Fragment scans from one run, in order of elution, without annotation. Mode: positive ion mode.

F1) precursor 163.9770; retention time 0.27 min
96.9195	17
103.0391	20
104.0455	21
120.9625	73
160.0487	16
162.1133	44
163.9768	999

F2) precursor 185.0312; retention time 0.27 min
86.0942	169
116.8900	43
124.9382	103
125.0002	312
125.0204	272
126.0518	49
166.0005	34
166.0613	51
167.0217	111
168.0061	36
185.0312	999

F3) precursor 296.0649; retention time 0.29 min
86.0978	35
104.1079	119
105.1083	21
132.0765	52
148.0081	37
152.0215	67
154.0602	21
169.9884	25
170.0324	450
192.0180	36
236.9924	154
237.9888	22
238.9908	28
296.0642	999

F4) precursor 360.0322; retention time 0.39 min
114.1315	50
123.0550	132
136.0738	119
152.0568	142
165.0516	179
182.0805	377
183.0781	63
184.0710	195
185.0823	39
187.9931	39
201.0291	43
215.9911	40
327.9077	39
360.0305	999

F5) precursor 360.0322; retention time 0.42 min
132.1022	63
136.0738	192
152.0522	144
165.0414	48
177.0385	41
182.0846	186
183.0821	150
184.0746	280
185.9601	41
188.0159	67
246.9835	41
274.9225	43
323.0696	44
360.0296	999

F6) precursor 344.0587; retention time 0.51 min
113.0311	86
132.0980	76
136.0590	103
160.9889	43
163.0753	90
168.9917	36
170.0396	152
182.0798	50
215.0127	183
216.0204	47
216.9729	36
233.8854	46
237.1239	44
344.0595	999

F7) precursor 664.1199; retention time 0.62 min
136.0600	282
212.0560	82
215.0149	104
232.0859	55
322.0777	198
323.0814	133
343.0556	87
344.0573	999
345.0647	148
348.0683	85
428.0338	109
524.0508	82
542.0677	133
664.1166	195

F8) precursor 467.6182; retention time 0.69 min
130.0492	454
177.0325	337
185.0392	204
194.0449	309
212.0536	229
231.0415	674
235.0217	249
258.0615	304
276.0691	368
286.0546	174
304.0649	257
307.0815	368
322.0747	999
355.0712	308

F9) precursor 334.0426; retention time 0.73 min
84.0431	336
130.0480	368
155.0743	154
168.0079	154
174.0857	154
186.0312	154
220.7580	239
242.9712	214
258.9753	263
300.9795	150
301.9992	170
303.0350	307
327.0167	170
334.0421	999

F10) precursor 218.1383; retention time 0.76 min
85.0269	290
111.0453	36
116.9833	71
144.1008	60
155.9765	42
159.0628	92
165.1358	37
174.9855	107
175.9847	34
177.0060	39
191.0022	42
195.0179	88
200.0910	69
218.1394	999

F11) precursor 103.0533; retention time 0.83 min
85.0774	67
85.0903	173
103.0532	999

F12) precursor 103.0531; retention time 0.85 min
84.0408	46
85.0240	48
85.0890	166
103.0529	999

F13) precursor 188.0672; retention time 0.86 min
98.9770	235
116.9877	97
119.0899	151
141.9575	126
147.9356	88
153.9596	118
158.9643	109
161.0111	88
163.9976	122
164.0279	109
165.1172	206
177.0291	139
183.0201	218
188.0658	999

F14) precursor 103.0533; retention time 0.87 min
77.0370	49
84.9576	40
85.0884	64
94.1031	62
103.0535	999

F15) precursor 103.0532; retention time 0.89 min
74.9340	64
77.0412	46
85.0894	139
103.0528	999

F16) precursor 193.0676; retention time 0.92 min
119.0341	71
132.9589	277
135.0434	103
136.0610	706
138.0549	74
142.9558	67
146.0612	114
147.1578	74
150.9671	141
163.9672	60
170.0655	999
175.0585	69
179.0610	62
193.0692	485

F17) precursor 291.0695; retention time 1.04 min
120.0784	100
121.0817	65
153.0018	59
159.0267	999
160.0341	98
166.0879	142
174.0396	95
189.9958	86
191.0350	56
215.0628	65
226.0973	65
254.0445	157
265.0567	53
291.0709	633

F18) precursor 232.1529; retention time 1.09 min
84.0403	98
84.0817	88
85.0280	274
134.9915	78
143.9936	95
144.0988	78
144.9552	78
173.0780	196
192.9801	91
208.9716	144
212.9197	88
223.0474	78
226.9829	196
232.1515	999

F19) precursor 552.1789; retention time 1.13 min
133.0538	18
135.0282	35
136.0679	17
137.0445	114
152.0564	999
153.0365	20
153.0596	90
159.0292	27
224.0361	21
284.1003	440
285.1006	84
356.0835	27
422.0938	53
526.9923	19

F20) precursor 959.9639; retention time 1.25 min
153.0524	89
205.0906	99
211.0479	89
328.8965	103
355.9110	103
446.1608	89
470.7784	92
534.4393	103
565.9579	117
591.1173	99
855.0040	99
922.0037	124
958.0044	128
959.9697	999

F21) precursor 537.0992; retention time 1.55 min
84.0820	135
129.1026	99
136.0607	999
137.0642	124
184.1079	173
234.0071	106
288.0662	112
297.1590	101
428.0410	133
437.1516	216
491.9185	122
508.0072	315
535.1852	149
537.0988	760

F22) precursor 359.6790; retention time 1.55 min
88.0393	999
102.0516	194
116.0685	165
183.9853	190
189.0845	281
209.1251	244
212.1395	157
284.1024	330
329.1921	223
336.6901	202
343.9248	178
351.8703	223
352.2024	553
352.8602	169

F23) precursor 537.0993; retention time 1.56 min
130.0448	123
136.0616	999
159.0594	123
177.0334	360
261.1214	117
293.0956	115
428.0400	461
437.1515	205
464.1258	208
508.0026	761
508.9934	176
535.1826	122
535.2062	128
537.0986	833

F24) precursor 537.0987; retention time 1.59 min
136.0612	999
175.0563	117
202.1039	82
220.1284	84
293.0977	164
428.0402	331
437.1516	401
464.1209	148
473.0832	92
507.9995	616
509.0180	164
534.2296	99
535.1788	92
537.1014	886

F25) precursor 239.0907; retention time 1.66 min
86.0984	157
90.0553	231
129.1028	283
146.0107	209
164.0226	206
182.0327	104
184.0960	229
192.1041	124
202.1075	152
215.0059	107
218.0669	221
220.1168	912
222.0724	119
239.0913	999

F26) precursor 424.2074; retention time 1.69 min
90.0537	61
118.0640	42
124.0754	38
136.0732	35
146.0589	77
184.0975	44
188.0696	552
189.0739	68
202.1040	92
203.1082	39
205.0953	421
206.1011	57
220.1174	999
308.0889	57

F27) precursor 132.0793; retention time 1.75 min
86.0946	82
90.0522	33
113.9610	37
115.0513	26
117.0598	81
129.0197	105
132.0783	999

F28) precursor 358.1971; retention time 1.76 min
86.0946	293
110.0697	185
116.0705	999
129.0997	264
211.1429	170
215.1440	185
227.1052	144
242.1442	146
243.1297	448
245.1113	384
274.1714	144
284.1581	152
309.2047	135
358.2012	747

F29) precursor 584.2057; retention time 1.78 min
129.0989	94
136.0644	62
147.0584	100
149.0761	52
177.0315	82
231.0412	135
258.1436	112
325.0976	419
326.1035	82
436.1317	58
437.1438	85
454.1413	276
582.3067	59
584.2047	999

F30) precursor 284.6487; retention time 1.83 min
86.0938	657
89.0578	322
97.1049	308
104.0536	732
118.0835	424
119.0473	698
127.0864	862
129.0990	356
136.0768	999
155.0812	616
223.1521	329
261.1490	431
271.1244	630
276.1377	787

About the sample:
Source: Mus musculus
Acquired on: maXis
This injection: health: autism spectrum disorder model
Study: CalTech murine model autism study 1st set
